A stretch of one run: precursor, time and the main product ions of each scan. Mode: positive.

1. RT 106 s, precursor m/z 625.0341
Product m/z,norm. int.
331.9539,2
351.9599,1
393.9726,3
413.9775,2
415.9727,2
455.9882,2
475.9930,3
477.9899,5
540.0064,12
541.0079,2
558.0176,4
622.0289,100
623.0315,19

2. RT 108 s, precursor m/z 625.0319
Product m/z,norm. int.
331.9531,1
393.9703,2
413.9782,2
415.9730,2
455.9871,2
475.9935,3
477.9896,5
540.0068,12
541.0078,2
558.0164,4
622.0286,100
623.0311,19

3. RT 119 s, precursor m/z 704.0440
Product m/z,norm. int.
84.0815,5
582.0432,5
602.0320,11
622.0236,6
644.0101,100
645.0138,11
646.0097,4
685.9719,4

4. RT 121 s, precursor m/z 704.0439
Product m/z,norm. int.
86.0961,4
602.0190,10
644.0115,100
645.0126,20

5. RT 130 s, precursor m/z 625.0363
Product m/z,norm. int.
331.9554,1
351.9601,1
393.9706,2
413.9769,2
415.9730,2
455.9873,2
475.9926,3
477.9898,5
540.0060,12
541.0079,2
558.0168,4
622.0287,100
623.0311,19

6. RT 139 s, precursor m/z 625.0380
Product m/z,norm. int.
331.9543,1
393.9704,3
413.9764,1
415.9735,1
455.9876,2
475.9938,3
477.9897,5
540.0060,11
541.0096,2
558.0177,4
622.0285,100
623.0316,19

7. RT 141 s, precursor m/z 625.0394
Product m/z,norm. int.
331.9543,1
393.9719,3
413.9772,2
415.9727,2
455.9890,3
475.9943,3
477.9894,5
540.0063,13
541.0088,2
558.0172,4
622.0289,100
623.0316,20

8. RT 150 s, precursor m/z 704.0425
Product m/z,norm. int.
232.9874,7
325.2790,5
602.0229,6
603.0237,5
644.0106,100
645.0071,10

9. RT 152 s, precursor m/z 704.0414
Product m/z,norm. int.
232.9861,9
644.0127,100
645.0134,10
646.0171,4

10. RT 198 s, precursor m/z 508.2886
Product m/z,norm. int.
110.0727,15
138.0675,4
179.0998,3
189.0877,100
190.0892,12
203.1416,3
208.0746,5
223.1569,8
224.1617,4
225.0972,13
251.1494,12
285.1507,3
290.1636,3
308.1704,5
333.1489,4
336.1661,7
338.1759,5
373.2553,3
461.1839,3

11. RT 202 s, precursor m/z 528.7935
Product m/z,norm. int.
70.0660,9
86.0965,8
142.1216,5
143.1193,11
168.0720,6
169.1344,7
172.1088,6
175.1184,19
187.1449,94
188.1533,7
199.1111,14
215.1173,6
215.1403,13
227.1054,8
229.1150,8
251.1665,12
345.2233,12
355.7006,23
356.2053,12
364.2146,100
364.7158,56
365.2184,8
366.1730,7
383.2093,6
481.2020,6
484.2953,8
506.7803,5
528.7938,80

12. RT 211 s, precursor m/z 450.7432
Product m/z,norm. int.
70.0666,8
86.0972,13
101.0720,10
112.0855,4
142.1227,9
143.1170,6
169.1348,5
185.0903,6
187.1442,100
188.1449,9
189.1243,6
199.1096,10
213.0885,6
215.1393,8
227.1049,10
229.1181,4
244.1349,5
251.1118,7
269.1237,12
286.1607,10
288.2067,4
328.1989,8
338.1846,4
345.2239,14
355.2065,5
366.1777,10
367.1897,5
383.2003,9

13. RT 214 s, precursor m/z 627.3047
Product m/z,norm. int.
102.0539,3
120.0801,6
171.1116,10
175.1227,3
249.1236,4
262.1470,6
277.1189,3
300.1581,4
331.9598,4
393.9654,4
413.9739,3
415.9804,3
457.9927,4
477.9961,5
492.2437,4
518.2935,3
540.0092,5
542.0120,11
543.0026,3
560.0501,4
622.0264,3
623.0330,3
624.0330,100
625.0362,27

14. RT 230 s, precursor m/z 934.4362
Product m/z,norm. int.
201.0859,35
217.0812,36
274.1025,17
288.1204,58
316.1139,73
385.1311,25
387.1538,25
417.1606,26
514.1780,37
518.2775,16
532.1869,38
569.2659,18
585.2135,35
586.2184,20
603.2234,72
604.2233,15
654.2354,16
672.2513,47
673.2539,27
690.2511,57
691.2494,25
714.2928,21
785.3309,71
786.3334,22
803.3424,38
804.3416,23
916.4180,19
934.4347,100

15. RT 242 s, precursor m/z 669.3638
Product m/z,norm. int.
120.0808,47
132.0761,24
136.0747,53
175.1188,22
211.1463,10
215.1168,7
243.1065,16
271.1791,9
278.1158,7
279.1439,10
283.1444,100
284.1506,10
308.1279,7
311.1432,26
342.1760,10
384.2567,7
389.1531,8
406.1686,7
425.1839,18
442.2071,12
481.3099,8
482.3092,7
498.3376,39
553.2374,9
599.3940,22
622.0412,14
652.3067,10
660.8572,7

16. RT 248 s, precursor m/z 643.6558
Product m/z,norm. int.
86.0977,12
87.0558,7
101.0717,5
110.0705,23
128.1015,5
167.0922,8
173.0926,10
173.1280,100
174.1335,13
175.1156,14
185.1271,6
201.0883,14
201.1242,25
202.1302,5
215.1448,6
229.1212,8
251.1510,7
252.1113,10
257.1191,5
272.1602,13
305.1582,5
320.1655,7
322.1909,15
337.1980,8
365.1903,8
451.2377,7
580.2654,10
602.0266,12

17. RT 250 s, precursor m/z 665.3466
Product m/z,norm. int.
120.0792,21
127.0855,8
129.1040,7
155.0819,11
166.0858,10
212.1399,7
213.0887,20
246.0770,10
263.1007,10
269.1258,43
270.1102,48
276.1426,10
280.1294,13
287.1307,9
320.1193,9
326.1705,29
327.1752,7
337.1524,20
353.2207,11
389.1836,26
417.1785,17
425.2396,14
434.2030,100
435.2084,24
472.2576,13
522.2909,10
622.0280,13
622.3704,8

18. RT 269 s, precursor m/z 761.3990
Product m/z,norm. int.
86.0974,16
175.1200,19
177.1048,8
187.1456,11
201.1228,100
215.1409,8
229.1176,37
254.1492,19
255.1534,8
286.1396,34
322.1883,9
341.1844,10
343.1716,7
359.1991,10
369.1789,33
370.1799,9
379.2094,54
380.2159,19
387.1869,32
388.1911,9
454.2623,9
456.2155,9
482.2595,18
494.2333,11
607.3134,8
626.3251,7
708.3742,11
757.4167,7

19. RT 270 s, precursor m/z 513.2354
Product m/z,norm. int.
70.0666,16
110.0714,100
111.0699,7
131.0016,4
136.0752,18
153.0675,5
209.1057,4
225.0951,7
263.1354,22
264.1390,4
272.1346,6
350.1472,5
362.1843,5
372.1658,4
399.6936,7
400.1954,5
407.6620,4
412.7036,68
413.2064,29
413.7022,8
414.2002,4
421.1803,6
422.1783,4
439.8716,4
448.6907,28
449.1973,14
449.6963,4
463.2171,4

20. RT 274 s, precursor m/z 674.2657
Product m/z,norm. int.
141.0185,4
153.0718,3
153.9987,6
159.1161,13
160.1181,3
181.1194,3
243.1338,3
245.1532,4
263.1399,4
277.1293,4
307.2065,4
309.2216,9
325.2162,17
326.2190,6
327.2334,49
328.2340,10
341.1927,5
359.2055,100
360.2073,27
361.2049,8
391.1758,3
480.2238,54
481.2230,19
482.2181,11
498.2327,38
499.2393,10
500.2351,4
674.2653,17

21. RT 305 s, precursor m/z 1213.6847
Product m/z,norm. int.
80.9482,2
169.1347,9
310.2116,6
311.2161,1
381.2146,7
382.1918,2
382.2200,2
395.2297,3
396.2395,2
439.2520,5
492.2404,2
492.2838,4
508.2766,3
510.2590,7
511.2710,2
563.3578,4
591.3499,9
592.3602,2
623.3391,7
624.3481,3
704.4388,4
705.4536,2
801.4464,2
819.4661,8
820.4871,3
821.4767,2
1062.8656,1
1213.6838,100

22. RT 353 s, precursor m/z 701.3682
Product m/z,norm. int.
144.0999,7
168.0812,100
169.0847,16
335.1969,24
534.3137,11
644.0165,28
645.0258,5
701.3705,17

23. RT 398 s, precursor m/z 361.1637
Product m/z,norm. int.
70.9957,2
91.0542,5
98.0061,51
99.0093,3
100.0022,3
105.0702,2
117.0697,7
120.0815,4
129.0697,3
131.0840,2
132.0834,2
138.0365,13
140.0527,100
141.0556,8
142.0475,4
158.0650,2
158.0968,2
169.0794,4
171.0955,17
172.1015,2
195.0585,4
197.0746,26
198.0768,3
250.1592,19
251.1631,2
268.1498,6
269.1504,2
347.1600,2

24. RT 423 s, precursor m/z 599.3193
Product m/z,norm. int.
95.0856,4
122.0597,4
155.0108,16
161.1304,3
173.0207,6
188.0894,6
206.1014,4
220.0416,4
247.2414,4
265.2549,8
301.2203,4
319.2114,4
335.0778,4
335.2027,5
339.2899,100
340.2935,29
341.2910,5
383.2162,3
516.3069,8

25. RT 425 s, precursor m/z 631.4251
Product m/z,norm. int.
122.0589,2
152.0685,2
188.0904,3
220.0347,1
317.1797,35
318.1837,8
319.1739,1
319.2201,1
327.2901,1
333.2026,1
335.1893,100
336.1923,15
337.1931,3
339.1823,1
341.2083,2
351.1638,1
353.2000,72
354.2026,11
355.2047,2
371.2110,2
528.3196,1
544.3324,1
595.4004,4
596.4113,1

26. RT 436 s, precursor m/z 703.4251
Product m/z,norm. int.
320.2564,2
341.1801,18
342.1768,4
359.1898,23
360.1892,7
365.1785,71
366.1839,22
367.1868,4
367.2153,4
368.2031,3
368.2283,3
377.1970,14
378.2059,5
381.1749,6
381.2415,3
383.1895,100
384.1945,24
385.1968,9
386.2003,5
397.2201,2
401.1967,16
665.3772,4
701.3926,4

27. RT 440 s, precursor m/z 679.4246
Product m/z,norm. int.
320.2543,1
337.2373,1
341.1789,73
342.1817,13
343.1943,3
343.2200,3
345.1665,1
359.1899,100
360.1937,17
361.2052,7
362.2160,1
363.1852,2
365.1791,1
365.2115,1
367.2192,2
377.1998,21
378.2025,4
379.2180,5

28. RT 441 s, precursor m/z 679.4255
Product m/z,norm. int.
193.0827,2
337.2318,2
341.1786,95
342.1831,16
343.1922,9
345.2475,2
357.1597,1
359.1273,3
359.1900,100
360.1377,1
360.1919,21
361.2049,17
362.2032,2
365.2030,3
367.2254,5
377.1987,21
378.2025,7
379.2131,8
380.2170,2
383.1999,2

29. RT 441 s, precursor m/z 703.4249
Product m/z,norm. int.
341.1787,15
342.1792,3
343.2219,3
359.1873,13
360.1858,4
361.2220,2
363.1752,2
365.1792,100
366.1831,14
367.1957,13
369.1717,2
377.2071,4
379.2118,2
381.1790,3
381.2468,3
383.1887,48
383.2641,9
384.1985,5
384.2728,2
385.2046,18
386.2101,4
386.2736,2
399.1797,2
400.1870,2
665.3857,3
667.3998,2
685.4223,2
703.4276,2

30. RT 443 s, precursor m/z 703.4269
Product m/z,norm. int.
269.1123,5
284.0821,5
341.1771,25
359.1931,23
361.2024,8
365.1794,100
366.1797,24
367.1936,34
368.2009,9
381.1620,6
381.2396,13
383.1906,61
383.2527,6
384.1906,17
385.2036,66
386.2148,9
401.2008,7
644.0047,6
665.3897,5

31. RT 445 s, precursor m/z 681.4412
Product m/z,norm. int.
316.9957,6
335.1243,9
341.1777,46
342.1833,14
343.1923,51
344.1961,9
345.2307,5
359.1883,77
360.1889,15
361.2044,100
362.2097,16
365.2101,21
367.2196,8
377.2000,24
379.2179,52
380.2191,11
622.0266,9
678.3900,6

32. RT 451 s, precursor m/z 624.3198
Product m/z,norm. int.
283.0195,1
331.9538,1
393.9694,2
413.9771,2
415.9741,2
455.9890,2
475.9930,2
477.9895,5
540.0057,12
541.0103,2
558.0163,4
622.0290,100

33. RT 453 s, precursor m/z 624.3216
Product m/z,norm. int.
331.9540,1
393.9698,2
413.9767,1
415.9742,1
455.9864,2
475.9941,2
477.9896,4
540.0068,11
541.0085,1
558.0153,3
622.0283,100

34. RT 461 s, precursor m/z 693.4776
Product m/z,norm. int.
158.9471,4
693.4761,100

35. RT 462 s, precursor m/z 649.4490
Product m/z,norm. int.
466.2472,5
649.4468,100

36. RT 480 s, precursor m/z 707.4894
Product m/z,norm. int.
644.0234,3
707.4919,100

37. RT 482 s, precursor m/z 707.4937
Product m/z,norm. int.
355.2217,3
707.4911,100

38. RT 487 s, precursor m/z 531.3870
Product m/z,norm. int.
135.0834,1
531.3870,100

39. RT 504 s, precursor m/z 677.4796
Product m/z,norm. int.
313.2103,4
349.2212,8
350.2594,25
350.7553,14
351.2295,28
352.2283,4
353.2654,53
354.2649,4
367.1979,7
373.2118,11
387.2331,4
677.4811,100

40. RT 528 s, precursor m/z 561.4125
Product m/z,norm. int.
107.0871,7
140.0707,5
183.8346,5
337.2412,9
481.4137,5
559.3975,28
561.4113,100

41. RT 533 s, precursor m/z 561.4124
Product m/z,norm. int.
199.0265,2
281.1701,3
337.2328,4
339.2542,3
525.3026,2
525.3534,2
543.4006,3
544.3976,2
558.3794,3
559.1353,15
559.3979,13
561.4131,100

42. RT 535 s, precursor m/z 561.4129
Product m/z,norm. int.
82.9451,3
123.1142,3
200.8629,2
281.1750,6
337.2346,8
339.2526,16
543.4072,3
558.3788,4
559.1312,100
559.3962,18
559.4732,3
561.4109,97

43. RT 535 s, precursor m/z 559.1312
Product m/z,norm. int.
223.0644,3
224.0631,4
225.0424,3
261.1444,2
268.0021,2
268.9965,3
281.1682,4
282.1759,2
283.1848,2
287.0088,4
299.0664,3
300.0640,3
301.0627,7
302.0642,2
339.2504,4
356.0710,2
357.0632,2
358.0726,4
373.0923,2
544.3982,2
557.3903,3
559.1299,100

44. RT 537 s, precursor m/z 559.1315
Product m/z,norm. int.
184.8892,6
242.8512,5
259.1288,5
281.1680,5
299.0656,7
339.2553,8
357.0665,7
358.0714,9
557.3779,9
559.1323,100

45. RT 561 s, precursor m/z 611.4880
Product m/z,norm. int.
147.1196,12
173.1364,10
179.1402,11
245.2257,10
263.2365,16
277.2180,57
278.2223,11
279.2283,16
280.2419,10
295.2278,100
296.2317,21
297.2413,12
335.2083,10

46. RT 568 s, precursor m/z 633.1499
Product m/z,norm. int.
167.0580,1
207.0368,2
223.0642,5
224.0629,2
225.0390,2
225.0612,3
227.0420,2
285.0118,2
286.0118,1
287.0085,4
299.0602,3
300.0624,2
301.0593,5
302.0566,2
305.0222,1
355.0679,4
356.0673,5
357.0702,13
358.0697,4
359.0260,1
359.0678,2
360.0299,1
361.0320,2
371.1112,1
373.0956,2
374.0813,1
631.4525,2
633.1493,100

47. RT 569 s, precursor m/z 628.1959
Product m/z,norm. int.
149.0439,7
167.0556,5
223.0636,60
224.0633,13
225.0446,19
266.9983,10
281.0533,12
285.0112,24
286.0099,8
287.0096,4
297.0793,6
299.0610,46
300.0651,8
301.0610,7
341.0195,7
355.0234,3
355.0698,100
356.0705,33
357.0668,23
358.0703,5
359.0273,16
360.0285,6
361.0286,5
371.1004,20
372.1049,7
373.0765,5
429.0897,9
625.0440,4

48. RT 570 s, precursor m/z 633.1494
Product m/z,norm. int.
73.0457,2
223.0644,5
224.0647,2
225.0607,4
226.0412,1
227.0417,2
267.0034,1
267.9994,1
268.9949,2
283.0502,1
285.0099,3
286.0096,1
287.0110,3
297.0834,1
299.0616,4
300.0652,3
301.0642,2
355.0674,3
356.0710,4
357.0681,7
358.0710,3
359.0328,1
359.0736,2
361.0271,2
372.1037,1
373.0967,2
631.4512,2
633.1487,100

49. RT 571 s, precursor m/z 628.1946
Product m/z,norm. int.
73.0466,12
149.0440,7
207.0323,5
223.0638,46
224.0652,20
225.0451,20
226.0424,8
266.9980,11
281.0508,19
285.0080,32
286.0070,7
297.0825,6
299.0614,56
300.0628,8
301.0626,5
341.0148,10
355.0688,100
356.0706,34
357.0669,22
358.0633,6
359.0259,17
360.0308,9
361.0291,4
371.0996,25
372.1002,7
373.0937,6
429.0892,8
431.0865,5

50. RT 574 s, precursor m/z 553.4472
Product m/z,norm. int.
83.0857,4
93.0695,4
101.0600,4
111.0454,4
121.1012,6
143.0694,7
149.1343,7
165.1283,4
175.1494,7
179.1441,6
184.8871,6
189.1623,4
217.1644,5
244.8430,4
263.2373,4
343.2560,5
355.0695,4
391.3593,6
393.3001,4
465.3460,4
467.3842,4
485.3972,6
517.4318,7
550.6275,100
551.2730,7
551.3279,6
551.4269,4
551.6281,31

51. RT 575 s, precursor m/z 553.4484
Product m/z,norm. int.
80.9489,5
97.1030,6
111.0436,7
119.0851,4
121.0989,6
128.1051,6
129.0535,5
133.1032,6
163.1480,4
175.1504,7
179.1429,6
189.1636,4
205.1561,5
223.1707,5
285.0081,4
298.3502,5
307.2682,5
343.2655,9
355.0649,7
550.6290,100
551.4235,5
551.6345,56

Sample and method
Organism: Homo sapiens
Instrument: maXis
Sample: material: blood plasma; mdd onset: After HIV; clinical group: HIV+, Current MDD
Data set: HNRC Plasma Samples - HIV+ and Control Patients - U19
